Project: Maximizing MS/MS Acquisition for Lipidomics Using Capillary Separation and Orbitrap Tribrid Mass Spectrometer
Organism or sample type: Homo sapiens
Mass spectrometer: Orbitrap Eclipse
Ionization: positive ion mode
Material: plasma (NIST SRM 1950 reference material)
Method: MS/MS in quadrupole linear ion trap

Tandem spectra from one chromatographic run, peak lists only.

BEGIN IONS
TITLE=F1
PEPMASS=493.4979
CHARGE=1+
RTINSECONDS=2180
56.9570 32
68.9730 24
71.0920 39
81.0400 33
83.0420 34
85.0290 50
95.0001 38
97.0600 38
109.1261 42
125.0811 29
135.0850 22
139.0870 39
148.9990 34
162.9861 21
219.1680 100
237.2031 87
255.2510 51
475.4980 41
END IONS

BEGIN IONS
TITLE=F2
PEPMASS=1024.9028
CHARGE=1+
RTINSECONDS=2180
122.8540 3
125.0731 4
183.7820 4
184.0870 100
185.0670 18
197.1400 3
266.2090 3
379.2780 3
408.4000 4
482.4131 3
483.2391 10
566.3380 4
640.6230 3
644.4670 3
665.2030 3
686.8981 3
704.8440 3
790.4610 3
END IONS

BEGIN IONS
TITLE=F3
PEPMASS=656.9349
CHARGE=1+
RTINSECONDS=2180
313.2030 26
382.6761 40
396.9661 21
439.8420 24
445.7010 25
473.2961 22
505.8951 92
508.9860 40
514.9731 25
528.0021 23
529.8980 22
532.1191 22
532.8911 100
533.3350 45
551.9700 31
556.9951 52
572.8620 23
615.1630 24
END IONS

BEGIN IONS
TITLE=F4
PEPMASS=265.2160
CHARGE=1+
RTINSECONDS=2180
57.0190 100
69.0731 100
71.0411 38
80.9280 38
83.0690 47
93.0401 30
94.9971 66
97.0730 73
107.0481 32
111.0230 42
121.0680 52
125.1410 45
135.1451 70
149.0731 73
151.1550 33
163.0880 62
218.9951 33
247.1290 47
END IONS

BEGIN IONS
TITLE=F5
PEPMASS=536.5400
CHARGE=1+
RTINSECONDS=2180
73.0650 12
82.9840 20
85.0820 19
95.1070 13
97.0941 24
111.0960 14
149.0701 34
167.0370 35
205.0841 19
237.2731 11
280.9560 21
298.3630 13
299.0150 100
344.9700 23
359.0510 18
410.7021 39
414.8681 17
494.7851 32
END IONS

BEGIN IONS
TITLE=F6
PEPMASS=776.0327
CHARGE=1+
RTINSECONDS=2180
316.2210 28
356.8490 17
384.8080 72
426.8600 60
441.7080 29
468.8661 55
483.8281 37
510.9150 100
514.8080 52
515.4291 15
526.9711 17
542.8970 53
552.9200 15
564.8030 17
578.8760 53
591.8030 19
606.0120 42
716.0131 55
END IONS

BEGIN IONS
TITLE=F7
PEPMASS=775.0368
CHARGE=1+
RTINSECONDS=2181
184.0980 11
239.1940 6
314.2890 62
314.9991 9
315.3670 100
383.9910 6
399.7100 6
425.7971 15
467.8200 20
482.6991 8
509.9460 26
514.1160 6
526.0120 7
541.8680 17
577.8960 13
590.9700 6
605.0450 12
714.9371 12
END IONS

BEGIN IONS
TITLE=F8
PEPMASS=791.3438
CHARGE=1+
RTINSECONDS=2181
86.0840 4
147.0780 2
184.1201 100
185.1851 2
186.1720 3
264.2641 2
314.0090 2
315.3061 37
651.5130 4
732.3800 3
733.5680 7
774.9141 2
775.3851 18
END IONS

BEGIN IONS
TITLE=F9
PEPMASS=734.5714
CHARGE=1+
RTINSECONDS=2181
86.0350 4
184.1221 100
185.0650 21
611.5690 2
END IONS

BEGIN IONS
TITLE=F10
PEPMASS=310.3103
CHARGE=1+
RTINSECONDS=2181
56.9621 40
58.9941 74
59.9960 10
69.0090 24
71.0421 21
81.0031 11
95.0171 18
97.0500 33
101.0990 100
111.1070 18
123.0761 23
149.0791 23
151.0401 11
163.1250 12
250.0690 13
264.9970 28
275.1320 16
293.2800 10
END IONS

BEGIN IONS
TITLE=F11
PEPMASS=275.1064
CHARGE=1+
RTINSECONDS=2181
56.9201 13
68.9590 7
81.1020 13
84.9721 7
89.0030 9
95.1090 17
105.0220 100
121.0220 10
123.0330 30
135.0070 11
161.0040 10
163.0220 9
165.1171 7
175.0580 9
197.0200 35
201.1301 10
217.0921 8
257.1880 35
END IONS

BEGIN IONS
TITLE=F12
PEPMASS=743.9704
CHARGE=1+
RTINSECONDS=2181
86.0621 6
184.0560 100
428.7230 6
455.9320 6
470.8920 9
497.7640 11
512.8750 15
513.3100 6
526.7711 6
538.8770 7
539.9370 41
552.5571 5
579.8531 7
603.5340 7
617.0800 7
620.9900 11
621.8300 39
702.9211 5
END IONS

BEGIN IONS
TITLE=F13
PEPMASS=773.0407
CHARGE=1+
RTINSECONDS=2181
149.0641 24
167.0860 33
184.1010 72
221.0220 63
222.0120 24
225.0510 83
238.9590 100
240.1311 31
295.1570 58
296.3140 24
299.0990 67
299.9741 39
369.0990 27
370.1020 35
507.9750 23
511.7841 23
539.9110 26
712.8610 38
END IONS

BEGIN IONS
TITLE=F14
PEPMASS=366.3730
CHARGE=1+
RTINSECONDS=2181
56.9610 100
58.9560 36
68.9040 62
71.0661 40
80.9271 54
84.9340 32
95.0150 42
97.0630 87
101.0201 74
109.0921 44
114.0450 28
123.1370 42
135.1510 38
324.1461 35
331.6580 48
348.0491 31
349.2971 84
356.8030 29
END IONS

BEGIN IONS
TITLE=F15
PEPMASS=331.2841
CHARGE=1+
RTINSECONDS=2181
57.0250 29
71.0620 24
81.0640 19
85.0661 14
91.0080 9
92.0840 9
95.1050 30
99.0441 100
108.0880 21
109.1270 11
149.0190 16
165.1091 10
175.1950 11
229.0971 9
270.9111 15
271.2220 10
313.2060 18
331.2890 65
END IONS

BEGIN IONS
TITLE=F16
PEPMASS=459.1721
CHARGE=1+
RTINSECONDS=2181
91.0301 29
119.0721 25
148.9380 37
149.9000 19
158.9940 96
167.1410 42
168.1071 18
221.0670 50
222.0850 37
224.9811 60
226.1270 42
238.9990 71
240.0680 51
298.9360 22
299.3200 18
299.8550 34
300.2220 31
383.3680 100
END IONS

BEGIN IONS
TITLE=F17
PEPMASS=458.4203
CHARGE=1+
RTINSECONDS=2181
56.9120 8
71.0710 6
88.0661 17
108.9670 10
127.1281 100
153.0250 9
164.9411 6
181.0551 36
185.1780 15
203.1140 44
291.1721 7
308.2960 57
311.3640 7
356.6880 6
387.1630 7
402.1631 6
405.3550 6
441.3450 7
END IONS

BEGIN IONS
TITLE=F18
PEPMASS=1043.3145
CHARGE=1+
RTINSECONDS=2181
356.8271 34
383.8830 13
384.8860 55
399.8970 34
426.8330 51
464.4821 20
468.7270 27
469.0810 33
483.4631 12
490.9111 14
510.8450 53
522.7970 23
525.9730 44
552.0230 24
552.9191 100
584.9241 16
698.9880 26
759.4371 12
END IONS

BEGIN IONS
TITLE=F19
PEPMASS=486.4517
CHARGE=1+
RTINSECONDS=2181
60.0150 100
88.0361 11
101.1071 8
102.0981 25
153.0440 7
202.0661 9
227.2520 12
284.1281 6
356.2170 9
356.8020 7
358.6600 8
358.9740 7
374.8511 10
375.7160 8
403.0450 11
430.8951 7
433.4151 7
444.6630 6
END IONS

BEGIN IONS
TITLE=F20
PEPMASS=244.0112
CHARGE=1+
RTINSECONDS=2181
54.9610 64
56.9550 4
71.0781 3
72.8880 24
81.1150 3
83.0810 100
97.0811 4
99.0301 2
112.0260 5
156.0081 3
158.1090 3
159.9140 11
162.0600 3
169.9850 5
187.9920 4
197.9281 3
215.8871 7
226.2441 6
END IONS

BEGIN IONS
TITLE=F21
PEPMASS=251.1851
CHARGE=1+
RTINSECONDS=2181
56.9690 42
58.9111 91
99.0761 19
101.1140 25
109.0701 14
120.0020 12
139.9771 16
149.0100 30
149.9821 36
154.1730 13
163.0381 18
168.0181 18
195.9580 48
207.1480 19
210.1111 13
224.2630 29
234.1510 70
235.2390 100
END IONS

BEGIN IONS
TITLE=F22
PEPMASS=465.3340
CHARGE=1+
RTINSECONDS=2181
56.9761 26
68.9141 9
71.0380 24
73.0420 13
94.9271 9
110.9690 9
134.9480 8
149.1740 26
150.9941 9
226.1671 12
306.7620 8
342.9400 11
359.8240 14
360.9540 11
361.3380 10
361.9190 44
432.1300 39
465.3370 100
END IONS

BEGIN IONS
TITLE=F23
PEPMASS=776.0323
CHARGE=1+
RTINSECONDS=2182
358.8850 20
386.6920 32
428.9950 22
442.7341 17
443.8040 23
471.0500 16
485.7730 37
511.9150 25
512.9790 100
516.8200 48
527.8330 19
544.7900 41
545.1920 23
554.8210 16
580.9170 68
593.8730 36
608.0510 62
718.1940 50
END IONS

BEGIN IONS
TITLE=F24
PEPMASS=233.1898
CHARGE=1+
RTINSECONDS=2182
56.9370 100
68.9780 20
81.0741 27
95.1030 29
107.0401 23
119.0990 20
121.0320 31
135.0990 22
145.0100 26
159.1210 47
163.0181 27
173.1221 22
177.0680 58
178.1211 25
187.2040 36
190.9160 22
205.0370 30
214.9790 38
END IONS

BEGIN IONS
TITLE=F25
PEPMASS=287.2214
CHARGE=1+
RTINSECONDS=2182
55.0211 35
57.0201 21
69.0521 83
81.0810 30
93.0780 20
97.0270 20
99.0500 100
111.0960 84
123.1180 29
125.1281 28
135.0990 28
163.0660 29
185.0881 23
209.0171 23
213.0970 25
217.0431 27
227.0160 25
269.1190 38
END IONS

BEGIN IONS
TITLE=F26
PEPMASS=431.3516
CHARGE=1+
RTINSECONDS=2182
83.0161 16
91.0280 41
94.9470 21
123.0220 17
133.1020 16
148.9381 22
151.0151 21
165.0090 31
167.0510 100
189.0281 29
205.1031 23
207.1720 23
342.8771 15
358.9330 37
359.9920 16
360.6780 25
361.1190 90
413.2130 22
END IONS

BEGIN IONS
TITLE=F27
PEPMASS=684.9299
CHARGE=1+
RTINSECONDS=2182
72.9390 11
224.9781 17
239.0350 15
299.1110 21
300.1030 13
342.2170 11
354.9940 42
356.1210 44
359.0230 59
359.9250 57
411.2531 22
429.2610 32
430.0840 100
510.8871 17
518.8110 22
532.8570 16
552.9800 34
579.4141 13
END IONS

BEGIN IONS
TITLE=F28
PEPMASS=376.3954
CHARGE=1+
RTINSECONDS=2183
56.9810 52
83.0660 37
85.0590 32
95.0980 68
109.1350 51
121.0381 41
123.1050 41
134.9590 30
142.1321 29
147.0710 45
149.0670 29
161.0390 100
189.1551 28
230.1881 30
240.2690 34
242.9590 36
294.3280 32
341.1650 59
END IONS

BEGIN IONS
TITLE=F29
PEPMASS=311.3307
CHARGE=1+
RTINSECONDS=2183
69.0060 9
70.9530 6
73.0021 24
81.0280 3
83.0260 5
85.0631 5
91.0390 16
95.1320 4
97.0880 7
109.1361 6
111.1041 4
125.0160 3
209.0800 3
221.1140 75
225.0410 40
227.0220 8
238.9770 100
250.9880 4
END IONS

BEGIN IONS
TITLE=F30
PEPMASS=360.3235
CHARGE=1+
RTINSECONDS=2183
71.0360 36
81.0570 26
82.9211 29
85.0731 27
95.0990 22
121.0121 30
123.1030 47
128.9361 100
135.0580 18
159.0931 19
163.1400 35
163.9351 21
184.9910 56
213.1691 22
263.0161 32
301.2330 31
305.0771 21
343.2410 76
END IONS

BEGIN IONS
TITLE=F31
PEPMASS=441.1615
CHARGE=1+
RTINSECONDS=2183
69.0661 5
95.0350 5
96.9601 6
99.0171 100
109.1281 4
111.0520 6
123.1211 3
158.9980 11
181.1380 4
199.1600 3
315.1350 6
329.1860 4
352.0770 31
356.7880 23
370.8210 6
381.3541 12
385.0180 4
398.7471 4
END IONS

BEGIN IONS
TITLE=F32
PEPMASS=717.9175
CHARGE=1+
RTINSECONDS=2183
184.1080 67
384.7041 31
386.7880 81
401.7780 30
428.7730 100
443.6540 25
444.0500 34
470.8760 88
484.6930 33
512.9430 92
516.8170 40
523.8641 45
527.8100 24
544.8490 43
565.9400 33
580.8990 37
581.2940 27
608.0161 48
END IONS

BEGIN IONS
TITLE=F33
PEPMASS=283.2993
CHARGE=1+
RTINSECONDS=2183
54.9151 11
88.0900 36
142.1111 100
END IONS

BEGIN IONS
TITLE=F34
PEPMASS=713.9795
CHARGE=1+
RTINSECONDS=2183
354.8320 35
382.8980 27
383.2370 25
398.9401 19
424.7141 83
425.0830 17
439.8660 17
466.8880 63
481.6620 21
482.0180 21
508.9840 100
512.5891 20
512.9650 34
540.9070 46
562.6891 19
576.9750 47
603.8560 27
604.2730 25
END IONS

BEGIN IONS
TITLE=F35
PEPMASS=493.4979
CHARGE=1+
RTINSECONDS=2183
57.0141 51
71.0520 72
81.0861 27
85.1101 55
97.0190 50
123.1310 25
135.0900 48
149.1630 47
157.0071 27
184.0240 100
219.2380 83
220.1541 87
237.2450 35
354.7910 49
382.4570 48
382.9940 52
410.7520 28
476.4081 38
END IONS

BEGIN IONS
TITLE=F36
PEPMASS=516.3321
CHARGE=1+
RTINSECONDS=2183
57.0751 11
85.0760 44
89.1231 15
90.0500 11
119.0710 100
120.9321 15
127.0210 15
132.8570 14
135.0370 14
201.0670 9
211.1610 13
254.3170 14
322.3521 11
327.1930 49
327.6711 12
355.2020 59
357.1600 10
474.1060 16
END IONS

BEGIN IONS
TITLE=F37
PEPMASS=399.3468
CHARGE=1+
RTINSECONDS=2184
71.0030 24
88.0930 48
101.0041 25
101.9980 15
109.0530 16
129.0320 31
147.0420 34
193.0020 18
199.1060 36
221.0571 25
239.1051 17
249.2520 99
267.1560 100
277.1771 77
295.1031 26
356.6640 69
372.3881 31
372.8420 45
END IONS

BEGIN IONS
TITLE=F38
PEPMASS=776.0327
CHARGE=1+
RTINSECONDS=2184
402.7500 17
427.7321 18
428.7620 30
429.6820 22
444.8730 33
471.8430 47
512.8580 22
513.8320 100
517.7520 21
518.6970 15
528.8540 26
546.0070 39
554.8860 16
555.8590 24
581.8591 36
612.5500 14
654.6271 19
718.9930 45
END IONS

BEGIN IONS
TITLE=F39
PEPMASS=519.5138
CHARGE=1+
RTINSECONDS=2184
56.9570 6
69.1010 7
83.0570 9
85.0380 6
96.9750 16
109.1211 9
111.0220 11
123.0711 8
149.0730 9
159.0410 74
159.9380 19
166.9530 6
205.1240 12
226.9120 6
283.0580 8
381.3450 11
382.2780 100
460.4290 10
END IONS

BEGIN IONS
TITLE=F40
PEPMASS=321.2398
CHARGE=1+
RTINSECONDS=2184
55.0130 33
66.9461 30
68.9810 64
70.9441 33
80.9550 47
83.0660 70
95.0660 100
97.1040 64
98.9960 82
107.0391 15
109.0691 65
110.9960 39
121.0240 51
123.1540 36
148.9330 21
167.1021 16
285.1000 15
303.3741 45
END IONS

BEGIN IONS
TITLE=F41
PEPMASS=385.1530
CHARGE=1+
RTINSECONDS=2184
72.8921 21
91.0031 29
99.0041 13
149.0290 33
167.1260 17
221.0110 27
223.1081 44
225.0910 90
225.9921 27
227.0020 100
238.9030 17
240.0910 13
240.9940 32
297.1580 16
298.2251 14
299.0740 18
300.9771 34
330.9691 18
END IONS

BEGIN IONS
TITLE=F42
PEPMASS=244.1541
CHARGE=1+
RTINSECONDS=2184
54.9891 81
56.9600 7
68.9640 5
71.0011 4
73.0350 27
83.0891 100
97.1060 5
108.9920 10
112.0781 9
113.8960 4
141.0110 6
158.0060 6
159.9900 17
170.1370 8
188.0571 13
197.9780 12
216.0451 14
226.2280 11
END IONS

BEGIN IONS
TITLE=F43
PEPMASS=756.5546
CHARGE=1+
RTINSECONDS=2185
86.0690 3
124.9410 2
184.0480 100
185.0500 28
186.0621 11
570.5460 8
END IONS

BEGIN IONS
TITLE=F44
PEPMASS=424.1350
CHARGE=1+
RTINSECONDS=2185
71.0401 7
81.0580 7
89.1150 6
99.0030 100
102.1111 10
174.0921 5
239.1321 5
242.7521 6
285.3290 8
352.2720 9
353.7800 64
364.1630 7
368.3580 6
378.2330 8
382.0040 6
395.9171 8
405.9151 7
406.4490 5
END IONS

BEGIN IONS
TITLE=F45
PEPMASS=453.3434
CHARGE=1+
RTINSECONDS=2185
69.0170 8
80.9080 8
84.9530 12
95.0290 12
97.0270 7
102.0330 6
109.0371 10
135.1560 8
148.9991 14
209.1480 27
210.1630 32
276.7680 6
327.1091 8
336.1610 16
399.4150 6
408.8510 6
417.3690 20
435.3390 100
END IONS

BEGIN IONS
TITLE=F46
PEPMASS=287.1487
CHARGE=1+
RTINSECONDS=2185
54.9800 32
56.9291 35
69.0960 77
83.0100 21
85.1061 23
97.0601 22
99.0750 100
111.0891 86
121.0781 27
123.0270 20
125.0110 26
133.0880 26
149.0530 30
160.9290 27
163.0120 24
227.2220 27
241.1370 22
269.1111 61
END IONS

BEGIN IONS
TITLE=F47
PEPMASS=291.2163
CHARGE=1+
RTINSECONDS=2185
56.9761 40
69.0060 10
71.0190 11
81.0280 11
85.0611 14
95.0820 13
104.9750 27
106.9840 9
109.0601 16
121.0670 100
123.0780 41
160.9370 9
179.0451 12
197.0410 48
212.9351 18
231.0041 14
255.0460 9
273.1940 26
END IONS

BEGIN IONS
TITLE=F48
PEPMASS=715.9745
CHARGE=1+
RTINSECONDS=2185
385.8120 29
386.7270 66
399.7460 21
401.7310 39
428.8250 74
442.7480 18
469.8660 21
470.9090 56
485.7020 36
511.8280 20
512.8721 100
516.9590 24
523.7640 36
544.8621 23
565.9660 35
567.0270 21
580.8170 45
608.0361 50
END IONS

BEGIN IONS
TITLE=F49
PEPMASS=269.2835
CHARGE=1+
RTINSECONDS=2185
54.9321 37
57.0310 12
69.0340 8
71.0080 4
81.0680 7
83.0360 5
85.0020 4
95.0041 4
97.0110 7
99.0660 100
109.0900 5
120.9740 3
123.1261 4
125.0220 4
185.1560 3
195.2060 3
209.0501 3
213.1111 5
END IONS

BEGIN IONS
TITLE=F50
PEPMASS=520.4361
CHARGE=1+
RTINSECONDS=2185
86.0780 5
102.1151 36
104.0971 72
109.0591 4
125.1371 3
148.8671 4
159.0160 4
159.9850 3
184.0800 100
223.1470 3
264.2880 10
264.7290 3
282.3420 4
299.2980 3
300.1840 5
383.2350 9
478.6940 3
502.3361 20
END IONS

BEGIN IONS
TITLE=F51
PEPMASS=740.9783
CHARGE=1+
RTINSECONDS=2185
91.0900 7
104.0270 8
109.0741 7
184.0721 100
185.1151 24
186.1300 10
409.7600 7
424.0350 8
451.8290 10
485.7231 6
493.9201 13
508.8280 16
514.7911 8
535.9500 11
618.0660 21
699.2430 12
722.6640 9
740.9710 33
END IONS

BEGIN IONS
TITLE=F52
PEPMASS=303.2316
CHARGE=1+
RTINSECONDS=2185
56.8990 70
71.0611 46
81.0200 62
82.9670 35
94.9641 30
99.0390 100
100.1210 36
107.0521 40
109.0520 43
121.0700 69
135.1310 60
137.0811 38
147.1261 25
148.9080 44
175.1560 28
177.1090 35
257.1950 47
285.0930 58
END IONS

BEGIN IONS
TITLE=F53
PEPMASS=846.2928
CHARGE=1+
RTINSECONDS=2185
73.0370 10
86.0380 8
109.0970 7
148.9400 31
166.9610 30
184.0931 34
221.1630 78
225.0841 93
227.0910 10
238.9570 100
286.2400 55
295.0000 36
298.9030 22
299.2751 17
369.1411 34
511.3960 10
787.2310 7
846.3051 11
END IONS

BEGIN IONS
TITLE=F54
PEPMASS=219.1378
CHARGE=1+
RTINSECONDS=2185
54.9301 6
55.9380 4
59.0220 5
83.0070 6
83.9590 6
100.1011 100
101.0441 9
102.0311 5
111.0280 19
112.0810 17
123.0750 3
130.0291 8
155.0620 9
156.0190 37
160.0690 3
173.0830 7
174.0750 13
199.9850 3
END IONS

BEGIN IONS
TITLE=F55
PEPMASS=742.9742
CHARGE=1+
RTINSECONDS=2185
183.9391 91
383.9090 11
399.0330 9
399.7770 9
411.6850 31
426.7630 19
452.6821 17
453.8110 46
467.6820 10
468.8360 19
495.8200 46
510.0130 8
510.9590 40
537.9301 99
571.4360 9
618.9631 11
619.9811 100
659.0520 9
END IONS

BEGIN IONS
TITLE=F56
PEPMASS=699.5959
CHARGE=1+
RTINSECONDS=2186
70.9800 18
85.1011 32
91.0580 14
104.9510 100
148.8671 32
167.0381 28
220.9450 33
222.0401 17
225.0610 63
227.0211 18
239.0420 66
240.1050 39
295.1331 27
298.9850 35
300.0550 28
369.2500 25
370.1360 19
429.2870 26
END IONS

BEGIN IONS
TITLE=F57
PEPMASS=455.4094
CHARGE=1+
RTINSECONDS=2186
70.9781 30
80.9730 12
97.0130 16
102.1260 17
123.0770 25
149.0320 27
167.1821 23
202.2130 18
202.9410 12
213.0770 11
231.1820 100
319.1941 13
356.8310 11
357.8481 13
371.8121 19
395.2881 14
437.3941 25
438.2660 15
END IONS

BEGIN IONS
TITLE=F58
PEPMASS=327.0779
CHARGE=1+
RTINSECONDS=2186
57.0590 14
69.0150 3
71.0660 3
73.0720 12
83.0140 5
91.0030 9
95.1060 3
99.0041 20
123.0491 5
153.1860 3
221.1201 65
224.9960 35
226.9201 3
233.8611 4
237.9161 4
239.0280 100
251.0290 4
310.1100 3
END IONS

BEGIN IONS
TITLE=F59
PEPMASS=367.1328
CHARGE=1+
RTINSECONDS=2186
57.0130 8
58.9660 22
71.0451 4
73.9380 4
87.0280 9
101.0871 100
102.0130 7
117.0210 6
175.1240 6
193.0610 4
197.0790 48
197.9361 34
282.0590 4
294.3611 5
308.2220 6
332.3240 4
350.2180 5
353.8210 6
END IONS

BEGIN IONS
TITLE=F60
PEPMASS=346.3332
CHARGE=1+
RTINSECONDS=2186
55.0490 32
69.0110 76
74.0090 38
81.1160 89
83.0670 39
87.0521 59
88.0610 47
95.0761 54
97.1000 40
99.0390 100
100.0721 35
108.0260 51
123.8960 29
135.1720 44
155.0561 45
199.0601 36
253.2481 30
318.1650 43
END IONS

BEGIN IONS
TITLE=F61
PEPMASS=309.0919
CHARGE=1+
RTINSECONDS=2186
56.9991 15
58.9720 100
69.0071 4
81.0280 5
83.0390 6
95.0611 5
97.0670 4
109.0660 6
117.0851 6
123.0731 41
133.1161 4
134.9920 3
136.9711 4
207.0130 3
212.9451 3
235.2990 3
249.0620 4
291.1040 4
END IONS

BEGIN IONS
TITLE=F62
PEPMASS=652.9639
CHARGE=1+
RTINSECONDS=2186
300.3690 11
382.6650 11
387.8250 12
400.8820 12
442.7780 11
444.7400 12
471.9370 45
486.1400 15
486.6970 15
504.6091 12
513.6071 11
513.9110 43
528.9871 17
531.6490 12
556.0600 100
588.2640 14
637.8290 14
638.4970 13
END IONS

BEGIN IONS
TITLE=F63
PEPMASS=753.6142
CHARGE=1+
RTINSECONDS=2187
86.1130 4
184.0670 100
184.9980 30
186.0390 13
570.5391 9
END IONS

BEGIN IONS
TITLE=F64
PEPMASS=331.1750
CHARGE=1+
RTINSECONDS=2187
57.0290 14
70.9380 9
73.0560 8
81.0031 8
91.0731 5
92.0611 7
99.0021 100
107.9970 17
117.0461 9
123.1340 5
148.9640 10
175.0740 7
177.0220 10
225.2170 5
228.9720 9
270.8520 6
271.1770 5
313.1650 7
END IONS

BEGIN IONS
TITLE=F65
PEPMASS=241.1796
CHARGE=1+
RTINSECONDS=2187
56.9850 100
69.0900 79
71.1040 46
81.1060 30
83.0370 75
95.0390 47
97.0201 51
105.0010 45
107.0520 30
109.0031 43
111.0340 23
114.0990 22
123.0770 29
163.0320 21
185.1181 40
195.0180 23
213.0881 24
223.0810 75
END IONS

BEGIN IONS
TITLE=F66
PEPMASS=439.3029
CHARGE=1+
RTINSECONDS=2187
56.9341 9
71.0281 4
85.0590 3
95.1290 5
102.1060 10
109.1150 4
112.9520 2
121.0790 3
183.1280 2
327.0660 88
344.9170 2
379.1581 14
383.1520 100
END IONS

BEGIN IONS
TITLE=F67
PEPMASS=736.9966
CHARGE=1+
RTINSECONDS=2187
184.1201 64
228.9650 34
384.9080 35
426.6520 48
468.8810 45
487.0871 20
510.8310 83
513.8050 25
525.9880 41
537.7670 24
552.8810 46
568.6910 24
616.9740 46
619.6801 21
620.0180 48
658.8760 100
677.4661 21
718.6190 28
END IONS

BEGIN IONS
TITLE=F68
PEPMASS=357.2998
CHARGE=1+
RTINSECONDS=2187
56.9460 28
73.0980 80
75.0650 22
81.0420 22
83.0640 22
91.0220 100
93.0271 17
96.9930 19
99.0390 27
115.0351 24
121.0321 14
135.0280 18
149.0111 26
176.8671 16
271.1710 17
285.1790 29
286.9220 100
339.3520 18
END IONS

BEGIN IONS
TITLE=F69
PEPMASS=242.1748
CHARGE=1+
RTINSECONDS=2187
54.9910 19
56.9790 100
81.0950 16
85.9970 24
88.0671 74
98.0730 21
110.0281 14
111.0871 42
139.9290 24
143.1140 16
151.0391 15
169.0710 39
181.9511 26
185.8500 20
200.0120 71
214.0820 64
223.9070 19
225.1410 17
END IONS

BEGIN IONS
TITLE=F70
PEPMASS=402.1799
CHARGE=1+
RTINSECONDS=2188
91.0420 13
99.0061 100
100.0530 32
129.0290 12
148.9731 13
167.0230 16
171.1201 24
221.0721 26
222.1310 38
225.0211 50
226.0130 69
227.0240 9
239.0780 22
240.0330 53
296.1440 63
299.0031 11
299.9840 30
314.1260 16
END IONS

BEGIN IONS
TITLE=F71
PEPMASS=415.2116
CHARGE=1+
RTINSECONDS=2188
71.0490 5
74.0580 5
85.0821 4
91.1291 6
100.9560 2
102.0601 4
109.0580 2
111.0510 5
119.1281 100
120.1050 52
128.9321 5
133.1700 3
135.1320 2
136.1161 3
151.0700 4
345.9750 9
398.3320 6
END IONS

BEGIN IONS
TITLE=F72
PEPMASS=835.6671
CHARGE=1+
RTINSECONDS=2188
86.0450 10
124.9130 3
146.9431 5
184.0611 100
184.9830 15
630.6210 3
652.6090 63
776.6671 39
END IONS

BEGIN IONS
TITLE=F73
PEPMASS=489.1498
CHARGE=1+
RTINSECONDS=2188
72.9771 13
104.9930 100
120.0750 15
123.0680 71
149.0051 17
319.0491 10
327.1641 13
328.2521 15
377.0550 16
385.3260 9
401.0580 23
410.9520 27
411.2830 19
418.7691 29
419.1980 23
433.1660 13
470.9191 12
471.4010 10
END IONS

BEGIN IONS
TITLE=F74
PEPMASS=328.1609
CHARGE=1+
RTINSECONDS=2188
56.9650 14
68.9310 5
72.9360 8
82.9530 5
85.0241 3
89.9931 3
91.0400 8
95.0761 4
98.9090 23
152.9780 4
221.0441 95
225.0520 39
227.1200 8
233.2961 5
233.9290 4
234.2510 4
239.0081 100
265.0591 4
END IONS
